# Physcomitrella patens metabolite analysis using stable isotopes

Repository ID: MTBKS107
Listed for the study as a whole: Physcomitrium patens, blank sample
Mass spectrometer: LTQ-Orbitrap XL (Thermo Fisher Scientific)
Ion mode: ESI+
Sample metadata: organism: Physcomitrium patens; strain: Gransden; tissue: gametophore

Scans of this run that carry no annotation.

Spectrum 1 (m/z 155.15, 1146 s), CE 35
73.06 : 100
74.17 : 4
114.09 : 3

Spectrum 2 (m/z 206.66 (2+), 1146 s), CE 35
126.09 : 14
130.05 : 100
131.09 : 15
173.22 : 7
224.18 : 70
225.25 : 20
240.25 : 8
241.21 : 2
283.19 : 2
341.26 : 5
342.31 : 3

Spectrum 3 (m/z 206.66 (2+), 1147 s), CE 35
126.12 : 13
127.20 : 3
130.13 : 100
131.14 : 26
132.17 : 5
173.19 : 8
174.33 : 3
224.22 : 71
225.28 : 32
226.28 : 6
240.21 : 6
241.32 : 3
341.29 : 7
342.29 : 3

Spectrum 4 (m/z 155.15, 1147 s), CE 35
73.08 : 100
74.07 : 64

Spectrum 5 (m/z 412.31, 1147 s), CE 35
283.28 : 5
325.37 : 7
353.28 : 100

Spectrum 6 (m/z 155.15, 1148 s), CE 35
73.06 : 100
74.06 : 5
114.10 : 4
155.22 : 3

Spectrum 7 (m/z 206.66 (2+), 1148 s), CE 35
126.16 : 14
130.08 : 100
131.05 : 16
173.24 : 8
191.13 : 2
224.23 : 82
225.24 : 19
240.24 : 10
241.26 : 3
341.27 : 6
342.37 : 3

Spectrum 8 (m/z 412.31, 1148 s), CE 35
283.19 : 5
325.39 : 6
353.28 : 100

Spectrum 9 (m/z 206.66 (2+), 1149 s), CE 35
126.08 : 14
127.11 : 3
130.08 : 100
131.13 : 26
132.11 : 6
173.23 : 9
174.28 : 3
224.20 : 72
225.22 : 30
226.31 : 5
240.19 : 9
241.27 : 4
341.20 : 4
342.32 : 4

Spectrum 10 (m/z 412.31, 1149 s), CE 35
283.25 : 3
284.33 : 4
325.33 : 3
326.40 : 8
353.40 : 30
354.33 : 100

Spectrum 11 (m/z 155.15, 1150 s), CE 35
73.07 : 100
74.11 : 5
114.01 : 9
155.23 : 2

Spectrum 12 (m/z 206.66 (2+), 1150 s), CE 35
126.17 : 13
130.03 : 100
131.08 : 14
165.08 : 2
173.20 : 8
190.95 : 3
224.28 : 78
225.33 : 17
240.22 : 8
241.28 : 2
283.05 : 3
341.27 : 6
342.38 : 3

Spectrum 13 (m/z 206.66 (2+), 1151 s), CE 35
126.12 : 15
130.11 : 100
131.11 : 26
132.12 : 4
151.11 : 3
173.18 : 8
190.97 : 3
224.24 : 74
225.23 : 28
226.29 : 4
240.23 : 9
241.18 : 4
341.32 : 4
342.33 : 3

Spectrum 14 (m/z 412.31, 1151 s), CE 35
283.31 : 9
325.32 : 8
353.29 : 100

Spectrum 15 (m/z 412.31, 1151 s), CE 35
283.22 : 3
284.32 : 6
325.35 : 3
326.29 : 8
353.25 : 21
354.26 : 100

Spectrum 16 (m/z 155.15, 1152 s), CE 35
73.04 : 100
74.13 : 3
110.97 : 2
113.98 : 16
139.19 : 3
155.19 : 3

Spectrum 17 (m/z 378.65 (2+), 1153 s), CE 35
220.20 : 2
309.19 : 8
318.22 : 18
355.83 : 5
364.84 : 14
369.78 : 100
519.28 : 3

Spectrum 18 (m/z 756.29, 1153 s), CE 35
472.33 : 4
480.20 : 6
498.11 : 2
519.28 : 2
589.22 : 7
591.19 : 5
607.28 : 8
616.72 : 3
617.39 : 24
635.16 : 88
710.25 : 8
720.25 : 10
728.33 : 2
738.24 : 100

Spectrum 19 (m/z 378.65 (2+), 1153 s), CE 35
220.15 : 3
309.37 : 9
318.37 : 21
346.87 : 2
355.92 : 7
364.94 : 17
369.88 : 100
370.72 : 3
519.27 : 2

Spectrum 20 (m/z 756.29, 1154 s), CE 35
472.20 : 7
480.17 : 6
589.25 : 5
591.15 : 5
607.20 : 10
617.24 : 26
618.27 : 13
635.18 : 100
636.23 : 40
710.24 : 5
720.22 : 8
721.27 : 10
738.25 : 84
739.24 : 68

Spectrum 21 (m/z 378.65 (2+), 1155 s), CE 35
220.13 : 4
309.47 : 11
318.13 : 20
319.03 : 12
355.98 : 8
364.94 : 21
365.76 : 5
369.92 : 100
370.76 : 19
519.26 : 3

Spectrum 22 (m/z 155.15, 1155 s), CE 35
73.09 : 100
97.02 : 4
110.87 : 3
113.93 : 23

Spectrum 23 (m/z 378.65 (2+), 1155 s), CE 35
220.13 : 2
304.36 : 2
309.36 : 10
318.18 : 15
319.01 : 8
355.69 : 5
356.33 : 4
364.91 : 25
369.96 : 100
519.26 : 2

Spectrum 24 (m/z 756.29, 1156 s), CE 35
454.23 : 4
472.25 : 6
480.18 : 8
498.19 : 3
573.32 : 3
589.29 : 7
591.29 : 4
607.31 : 10
617.23 : 30
635.19 : 100
710.22 : 7
720.32 : 15
728.22 : 3
738.22 : 98

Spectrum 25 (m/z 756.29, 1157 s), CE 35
454.17 : 4
472.20 : 7
480.32 : 7
498.22 : 4
519.29 : 3
589.23 : 8
591.28 : 6
607.25 : 11
617.18 : 31
635.08 : 100
710.30 : 7
720.22 : 12
728.31 : 3
738.25 : 87

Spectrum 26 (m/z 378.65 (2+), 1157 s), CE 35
220.14 : 3
304.20 : 4
309.18 : 10
309.78 : 4
318.18 : 27
319.13 : 24
320.33 : 8
355.88 : 13
360.17 : 3
364.74 : 50
365.35 : 12
369.79 : 100
519.30 : 4
635.23 : 3

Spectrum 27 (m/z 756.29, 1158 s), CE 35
472.23 : 6
480.20 : 7
589.25 : 5
607.16 : 7
617.30 : 28
618.24 : 13
635.22 : 100
636.17 : 38
710.26 : 6
711.40 : 5
720.27 : 10
721.30 : 8
738.22 : 66
739.27 : 48

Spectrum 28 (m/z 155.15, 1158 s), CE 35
73.05 : 100
93.02 : 3
96.97 : 8
109.11 : 3
110.91 : 10
113.93 : 69
127.12 : 2
137.15 : 4

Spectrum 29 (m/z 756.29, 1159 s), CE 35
454.25 : 4
472.19 : 7
480.23 : 7
498.28 : 3
573.26 : 4
589.27 : 7
591.19 : 4
607.19 : 12
617.23 : 33
635.18 : 100
710.32 : 9
720.29 : 12
728.24 : 4
738.21 : 85

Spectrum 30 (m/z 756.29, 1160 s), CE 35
472.26 : 7
480.11 : 6
589.16 : 7
607.19 : 10
617.23 : 28
618.20 : 14
635.18 : 100
636.28 : 42
710.20 : 6
711.36 : 5
720.24 : 9
721.26 : 9
738.20 : 57
739.26 : 56

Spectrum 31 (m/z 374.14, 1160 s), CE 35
177.17 : 38
180.05 : 4
195.05 : 100
212.10 : 5
244.26 : 9
245.27 : 4
286.23 : 3
314.25 : 41
315.27 : 38
338.30 : 2
339.07 : 5
356.12 : 4
364.89 : 6

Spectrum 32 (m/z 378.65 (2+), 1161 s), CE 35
304.35 : 7
309.23 : 11
309.84 : 5
318.29 : 33
319.25 : 23
320.23 : 10
334.36 : 5
336.94 : 5
341.85 : 4
355.69 : 15
356.38 : 4
364.85 : 100
369.80 : 78
591.23 : 5

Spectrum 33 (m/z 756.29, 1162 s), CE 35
472.24 : 9
480.15 : 7
589.17 : 8
591.24 : 7
607.21 : 10
617.19 : 33
618.29 : 13
635.15 : 100
636.26 : 39
710.24 : 8
720.28 : 10
721.31 : 10
738.24 : 72
739.22 : 46

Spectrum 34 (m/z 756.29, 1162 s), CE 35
472.15 : 7
480.16 : 5
589.26 : 6
591.21 : 6
607.14 : 9
617.20 : 31
618.32 : 15
635.15 : 100
636.21 : 41
710.25 : 6
720.20 : 9
721.28 : 9
738.24 : 52
739.26 : 51

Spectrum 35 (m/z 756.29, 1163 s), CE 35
473.20 : 9
592.24 : 11
608.27 : 10
617.42 : 27
618.31 : 33
619.29 : 20
635.23 : 66
636.17 : 100
637.13 : 54
711.43 : 9
721.33 : 14
722.24 : 14
739.25 : 97
740.26 : 78

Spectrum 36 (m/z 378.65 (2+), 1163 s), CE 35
295.41 : 7
304.37 : 13
309.15 : 14
318.18 : 31
319.14 : 18
320.32 : 6
334.39 : 8
341.86 : 8
355.64 : 25
356.27 : 9
364.66 : 100
365.33 : 44
369.65 : 68
370.32 : 23

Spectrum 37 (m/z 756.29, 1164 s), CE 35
472.29 : 8
480.20 : 8
589.21 : 7
591.22 : 8
607.26 : 10
617.18 : 32
618.28 : 14
635.17 : 100
636.17 : 34
710.27 : 7
720.23 : 9
721.22 : 6
738.22 : 63
739.30 : 39

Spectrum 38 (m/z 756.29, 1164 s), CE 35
472.31 : 7
480.17 : 6
589.30 : 7
591.25 : 6
607.22 : 10
608.24 : 8
617.25 : 26
618.22 : 15
635.17 : 100
636.19 : 48
720.24 : 6
721.34 : 6
738.26 : 50
739.31 : 50

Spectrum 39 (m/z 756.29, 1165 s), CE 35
590.29 : 9
592.21 : 8
608.23 : 11
617.19 : 14
618.28 : 32
619.28 : 16
635.11 : 58
636.21 : 100
637.22 : 50
711.21 : 8
721.25 : 13
722.34 : 9
739.23 : 71
740.33 : 58

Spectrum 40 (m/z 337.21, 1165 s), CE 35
119.09 : 8
136.16 : 100
162.14 : 17
165.13 : 32
182.18 : 50
190.00 : 22
232.18 : 32
250.21 : 52
278.27 : 16
291.11 : 34
292.17 : 10
318.99 : 74
327.77 : 21
328.81 : 15

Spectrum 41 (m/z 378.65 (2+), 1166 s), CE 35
295.29 : 5
304.16 : 5
309.21 : 9
309.84 : 6
318.27 : 21
319.26 : 6
336.88 : 5
341.86 : 6
355.83 : 23
360.15 : 5
364.85 : 100
369.82 : 60
591.13 : 4
635.13 : 5

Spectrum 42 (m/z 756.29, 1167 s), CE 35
472.20 : 9
480.18 : 8
589.26 : 8
591.22 : 11
607.20 : 13
617.26 : 32
618.33 : 15
635.17 : 100
636.18 : 37
710.27 : 7
720.31 : 9
721.33 : 6
738.23 : 58
739.29 : 35

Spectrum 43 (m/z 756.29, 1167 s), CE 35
472.29 : 6
589.27 : 7
590.46 : 6
592.21 : 6
607.18 : 9
608.31 : 6
617.20 : 32
618.26 : 19
635.12 : 100
636.18 : 53
720.37 : 9
721.26 : 7
738.28 : 43
739.21 : 42

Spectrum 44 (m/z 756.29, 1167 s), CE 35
590.32 : 9
591.32 : 8
592.23 : 9
608.20 : 10
617.24 : 13
618.23 : 33
619.30 : 24
635.13 : 59
636.17 : 100
637.26 : 65
721.25 : 11
722.27 : 12
739.29 : 60
740.35 : 59

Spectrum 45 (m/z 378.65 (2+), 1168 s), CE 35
244.29 : 4
295.44 : 6
304.33 : 5
309.23 : 9
318.44 : 17
319.38 : 4
337.07 : 5
341.87 : 5
355.93 : 19
360.07 : 5
361.13 : 6
364.86 : 100
369.85 : 62
591.23 : 5

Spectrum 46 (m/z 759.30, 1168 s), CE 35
592.45 : 12
609.27 : 14
618.41 : 14
619.31 : 26
620.30 : 29
635.07 : 25
636.21 : 61
637.22 : 100
638.16 : 90
713.31 : 14
722.33 : 9
723.24 : 16
740.33 : 64
741.25 : 99

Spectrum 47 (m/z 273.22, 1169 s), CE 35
86.07 : 33
130.13 : 49
132.10 : 26
168.09 : 41
169.21 : 11
186.14 : 100
187.25 : 28
196.11 : 19
227.24 : 39
228.20 : 17
230.83 : 18
231.94 : 13
254.29 : 11
255.14 : 30

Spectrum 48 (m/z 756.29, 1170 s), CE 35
454.32 : 3
472.28 : 6
480.21 : 6
498.26 : 4
589.22 : 10
591.21 : 6
607.20 : 12
617.19 : 30
635.15 : 100
710.16 : 7
720.33 : 8
728.26 : 9
737.69 : 6
738.30 : 58

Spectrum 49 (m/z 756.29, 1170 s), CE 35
472.27 : 7
589.27 : 9
591.16 : 8
607.22 : 8
608.19 : 6
617.26 : 26
618.21 : 20
635.19 : 100
636.22 : 55
711.32 : 8
720.36 : 7
721.35 : 9
738.27 : 30
739.28 : 56

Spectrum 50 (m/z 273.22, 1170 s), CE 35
86.01 : 35
87.07 : 17
112.18 : 10
130.08 : 47
131.12 : 31
132.14 : 16
168.12 : 23
169.25 : 42
186.29 : 79
187.19 : 100
196.27 : 18
227.44 : 11
228.26 : 54
256.19 : 14

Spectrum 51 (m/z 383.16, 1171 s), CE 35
279.23 : 3
338.26 : 16
339.25 : 100
340.34 : 6
365.11 : 3
373.63 : 8
374.46 : 6

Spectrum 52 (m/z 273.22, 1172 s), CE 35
86.08 : 37
87.14 : 6
112.07 : 7
130.11 : 40
131.27 : 12
132.19 : 13
168.09 : 37
169.11 : 17
186.10 : 100
187.21 : 39
227.23 : 37
228.30 : 23
254.28 : 6
255.11 : 16

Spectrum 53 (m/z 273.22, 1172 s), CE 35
86.11 : 22
87.11 : 13
130.05 : 33
131.10 : 21
132.15 : 14
133.06 : 8
168.16 : 20
169.19 : 27
186.20 : 46
187.19 : 100
196.18 : 16
227.55 : 8
228.25 : 43
256.10 : 9

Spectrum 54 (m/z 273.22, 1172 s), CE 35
86.10 : 21
87.16 : 21
130.07 : 25
131.09 : 31
132.15 : 26
133.07 : 18
169.20 : 28
170.15 : 46
186.34 : 23
187.19 : 78
188.24 : 100
229.29 : 71
234.02 : 11
257.10 : 30

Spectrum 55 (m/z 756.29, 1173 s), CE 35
472.36 : 5
480.28 : 4
498.23 : 3
589.26 : 5
590.59 : 3
591.37 : 3
607.20 : 8
617.20 : 24
635.21 : 60
710.33 : 3
720.24 : 7
728.09 : 2
738.27 : 100

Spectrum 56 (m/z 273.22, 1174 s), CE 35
86.09 : 34
112.04 : 7
130.06 : 51
132.22 : 22
168.14 : 37
169.21 : 13
186.14 : 100
187.24 : 41
227.29 : 41
228.22 : 21
230.87 : 10
254.23 : 14
255.25 : 10
256.20 : 8

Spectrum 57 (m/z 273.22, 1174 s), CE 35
86.09 : 28
87.12 : 18
130.01 : 35
131.15 : 23
132.23 : 15
133.20 : 11
168.12 : 28
169.24 : 46
185.17 : 8
186.22 : 59
187.22 : 100
196.20 : 21
228.23 : 64
256.14 : 25

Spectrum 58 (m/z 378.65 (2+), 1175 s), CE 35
364.57 : 3
369.75 : 100

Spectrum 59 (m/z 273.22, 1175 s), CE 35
86.10 : 23
130.20 : 32
131.11 : 33
132.19 : 22
169.12 : 39
170.20 : 38
186.38 : 17
187.22 : 78
188.20 : 100
202.70 : 18
229.28 : 92
234.93 : 24
252.38 : 17
257.17 : 91

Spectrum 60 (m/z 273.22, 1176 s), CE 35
86.07 : 43
130.06 : 54
132.14 : 23
168.13 : 44
169.15 : 18
186.15 : 100
187.17 : 42
196.12 : 21
227.30 : 55
228.21 : 29
230.86 : 24
232.00 : 18
255.15 : 42
256.10 : 38

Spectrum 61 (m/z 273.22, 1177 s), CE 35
86.16 : 15
129.99 : 32
131.10 : 21
132.26 : 13
168.18 : 16
169.26 : 23
185.10 : 14
186.16 : 27
187.26 : 54
196.18 : 44
228.22 : 58
233.07 : 19
256.12 : 100
265.17 : 10

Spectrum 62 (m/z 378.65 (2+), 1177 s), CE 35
364.98 : 5
369.72 : 100

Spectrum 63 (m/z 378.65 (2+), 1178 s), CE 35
318.31 : 2
364.64 : 3
365.44 : 2
369.90 : 100
370.71 : 2

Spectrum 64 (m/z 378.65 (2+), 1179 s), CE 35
318.46 : 2
364.96 : 3
369.90 : 100
370.79 : 11

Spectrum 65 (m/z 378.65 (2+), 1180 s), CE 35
364.96 : 2
369.89 : 100

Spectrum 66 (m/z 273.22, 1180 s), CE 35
86.17 : 22
88.04 : 8
130.14 : 30
132.04 : 10
168.17 : 35
186.20 : 100
227.24 : 62
229.15 : 11
231.09 : 10
232.06 : 31
244.94 : 15
255.14 : 90
256.05 : 24
263.99 : 17

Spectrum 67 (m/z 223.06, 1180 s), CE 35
205.12 : 3
207.02 : 100
208.23 : 3
209.05 : 11

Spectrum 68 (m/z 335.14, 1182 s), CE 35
188.11 : 59
189.14 : 46
205.14 : 100
206.11 : 65
231.19 : 3
317.07 : 6
318.21 : 5

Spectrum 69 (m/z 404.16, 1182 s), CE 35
187.20 : 11
189.14 : 20
205.10 : 38
211.13 : 6
229.16 : 37
230.97 : 7
247.12 : 38
249.11 : 5
266.15 : 5
315.14 : 19
333.00 : 100
351.17 : 47
368.53 : 14
369.15 : 75

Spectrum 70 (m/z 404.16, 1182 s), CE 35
188.12 : 7
189.09 : 9
190.11 : 7
205.08 : 12
206.11 : 23
229.17 : 8
230.12 : 26
247.14 : 9
248.11 : 30
315.98 : 18
333.95 : 100
351.47 : 8
352.09 : 36
369.99 : 90

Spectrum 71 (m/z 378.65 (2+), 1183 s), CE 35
364.64 : 2
369.69 : 100

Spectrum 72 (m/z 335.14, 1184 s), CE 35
188.12 : 63
189.19 : 52
205.15 : 100
206.11 : 80
231.13 : 3
272.21 : 2
317.11 : 6
318.22 : 6

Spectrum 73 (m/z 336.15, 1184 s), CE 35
188.14 : 56
189.16 : 67
190.20 : 47
205.16 : 89
206.13 : 100
207.11 : 67
273.16 : 2
317.15 : 2
318.14 : 8
319.25 : 8

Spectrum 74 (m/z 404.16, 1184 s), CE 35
187.25 : 11
189.15 : 18
205.12 : 32
211.24 : 8
229.14 : 32
230.87 : 7
247.12 : 36
249.03 : 5
266.12 : 5
315.15 : 19
333.00 : 100
351.04 : 46
358.76 : 7
369.08 : 87

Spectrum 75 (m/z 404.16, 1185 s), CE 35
189.09 : 14
190.07 : 14
205.11 : 20
206.14 : 30
229.20 : 14
230.15 : 39
247.11 : 13
248.15 : 41
316.00 : 28
333.49 : 44
334.13 : 100
351.99 : 68
369.50 : 41
370.21 : 89

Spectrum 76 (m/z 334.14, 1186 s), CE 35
188.14 : 64
189.12 : 50
205.13 : 100
206.20 : 74
317.18 : 5
318.13 : 6

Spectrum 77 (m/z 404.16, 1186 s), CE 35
188.19 : 9
189.09 : 11
190.09 : 9
205.03 : 11
206.09 : 24
229.22 : 9
230.12 : 29
247.23 : 11
248.15 : 34
316.03 : 19
334.04 : 100
351.95 : 46
369.39 : 14
370.17 : 79

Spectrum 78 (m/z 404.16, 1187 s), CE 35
187.16 : 10
189.10 : 19
205.15 : 33
211.12 : 6
229.14 : 31
230.97 : 8
247.12 : 36
249.10 : 6
315.09 : 19
333.00 : 100
351.09 : 45
357.95 : 7
358.99 : 7
369.04 : 85

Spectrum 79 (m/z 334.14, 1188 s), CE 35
188.16 : 64
189.16 : 50
205.12 : 100
206.11 : 75
317.24 : 6
318.23 : 6

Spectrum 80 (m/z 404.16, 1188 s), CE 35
187.16 : 10
189.00 : 22
205.13 : 34
211.12 : 8
229.13 : 34
231.01 : 8
247.09 : 40
249.14 : 8
315.14 : 24
333.02 : 100
351.09 : 49
359.04 : 8
369.12 : 96
385.88 : 8

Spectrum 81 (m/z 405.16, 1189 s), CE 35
188.14 : 7
189.21 : 7
190.14 : 8
205.03 : 12
206.07 : 23
229.15 : 8
230.08 : 23
248.20 : 29
316.17 : 21
334.01 : 100
351.52 : 9
352.16 : 41
369.55 : 17
370.18 : 65

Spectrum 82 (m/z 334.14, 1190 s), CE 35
188.17 : 68
189.14 : 53
205.05 : 100
206.14 : 83
289.28 : 3
317.08 : 8
318.21 : 7

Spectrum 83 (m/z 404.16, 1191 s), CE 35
187.23 : 13
189.12 : 24
205.17 : 39
229.10 : 36
231.11 : 12
247.10 : 51
249.16 : 15
315.16 : 22
333.02 : 100
351.10 : 42
359.07 : 9
368.56 : 24
369.24 : 82
385.82 : 14

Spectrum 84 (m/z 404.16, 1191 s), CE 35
188.10 : 13
189.28 : 18
206.17 : 22
230.09 : 26
248.23 : 38
315.95 : 29
334.15 : 100
352.11 : 54
363.74 : 13
369.62 : 29
370.25 : 95
387.06 : 20
395.87 : 14
396.78 : 14

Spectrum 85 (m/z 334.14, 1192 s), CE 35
188.09 : 68
189.15 : 64
205.09 : 100
206.18 : 99
231.22 : 2
272.18 : 2
289.09 : 5
317.16 : 10
318.18 : 7
320.03 : 3
326.17 : 2

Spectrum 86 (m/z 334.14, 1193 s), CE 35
188.08 : 45
189.07 : 62
190.20 : 54
205.10 : 53
206.15 : 100
207.14 : 91
272.17 : 5
273.20 : 5
289.62 : 5
294.99 : 5
318.12 : 18
319.23 : 15
321.30 : 6
327.50 : 3

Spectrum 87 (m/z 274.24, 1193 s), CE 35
95.16 : 7
114.18 : 9
115.22 : 5
119.25 : 5
196.15 : 21
211.07 : 5
212.28 : 5
228.32 : 7
232.97 : 6
242.33 : 9
251.80 : 4
256.20 : 100
257.22 : 7
274.21 : 5

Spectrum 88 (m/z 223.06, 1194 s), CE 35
205.08 : 3
207.08 : 100
209.02 : 11

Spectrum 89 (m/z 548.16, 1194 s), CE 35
282.75 : 22
283.82 : 14
377.14 : 24
378.13 : 23
379.20 : 9
395.13 : 96
396.09 : 100
397.15 : 37
494.97 : 10
513.11 : 47
514.05 : 38
515.05 : 21
530.74 : 37
531.75 : 27

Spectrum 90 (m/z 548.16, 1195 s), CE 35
283.09 : 7
283.94 : 8
284.78 : 6
378.15 : 11
379.13 : 23
395.11 : 10
396.27 : 52
397.13 : 100
479.00 : 6
496.85 : 15
514.45 : 25
515.21 : 40
531.36 : 3
532.60 : 38

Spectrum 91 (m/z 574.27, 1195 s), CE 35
231.03 : 12
232.11 : 16
341.63 : 7
358.99 : 12
360.16 : 23
376.85 : 51
378.01 : 100
394.25 : 19
394.99 : 47
395.97 : 77
412.05 : 7
539.66 : 12
556.91 : 13
557.77 : 41
